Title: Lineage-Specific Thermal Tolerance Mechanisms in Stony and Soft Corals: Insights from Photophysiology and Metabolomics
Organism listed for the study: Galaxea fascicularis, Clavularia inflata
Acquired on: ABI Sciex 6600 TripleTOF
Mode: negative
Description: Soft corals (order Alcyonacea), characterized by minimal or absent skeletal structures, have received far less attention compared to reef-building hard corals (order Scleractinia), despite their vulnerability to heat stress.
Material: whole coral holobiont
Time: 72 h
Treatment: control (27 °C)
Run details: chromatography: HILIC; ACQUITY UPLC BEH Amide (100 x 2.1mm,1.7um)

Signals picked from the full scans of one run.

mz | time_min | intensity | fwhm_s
561.489 | 2.56 | 1.0e6 | 5
937.587 | 2.56 | 9.0e5 | 11
885.601 | 2.56 | 9.0e5 | 5
256.236 | 2.56 | 8.8e5 | 13
911.573 | 2.56 | 7.0e5 | 5
703.171 | 2.56 | 6.4e5 | 5
166.015 | 2.56 | 6.0e5 | 6
483.274 | 2.57 | 8.4e6 | 3
182.050 | 2.57 | 4.0e6 | 5
225.055 | 2.57 | 3.8e6 | 4
507.442 | 2.57 | 3.5e6 | 5
330.083 | 2.57 | 1.9e6 | 5
114.020 | 2.57 | 1.7e6 | 39
186.008 | 2.57 | 1.4e6 | 12
655.334 | 2.57 | 1.3e6 | 13
557.458 | 2.57 | 1.3e6 | 7
155.083 | 2.57 | 1.2e6 | 5
590.255 | 2.57 | 1.1e6 | 3
202.987 | 2.57 | 9.9e5 | 3
269.249 | 2.57 | 8.5e5 | 5
902.612 | 2.57 | 7.6e5 | 5
197.058 | 2.57 | 6.7e5 | 8
907.541 | 2.57 | 6.3e5 | 4
184.010 | 2.59 | 1.1e7 | 13
509.458 | 2.59 | 1.1e7 | 5
535.305 | 2.59 | 1.0e7 | 3
194.050 | 2.59 | 8.8e6 | 5
237.055 | 2.59 | 8.1e6 | 4
171.103 | 2.59 | 5.3e6 | 7
242.071 | 2.59 | 3.6e6 | 5
128.072 | 2.59 | 2.4e6 | 5
1009.589 | 2.59 | 1.7e6 | 3
312.073 | 2.59 | 1.6e6 | 4
185.011 | 2.59 | 1.6e6 | 20
467.411 | 2.59 | 1.5e6 | 6
650.190 | 2.59 | 1.5e6 | 7
141.031 | 2.59 | 1.0e6 | 5
531.169 | 2.59 | 8.8e5 | 7
220.996 | 2.59 | 7.9e5 | 5
736.566 | 2.59 | 7.3e5 | 3
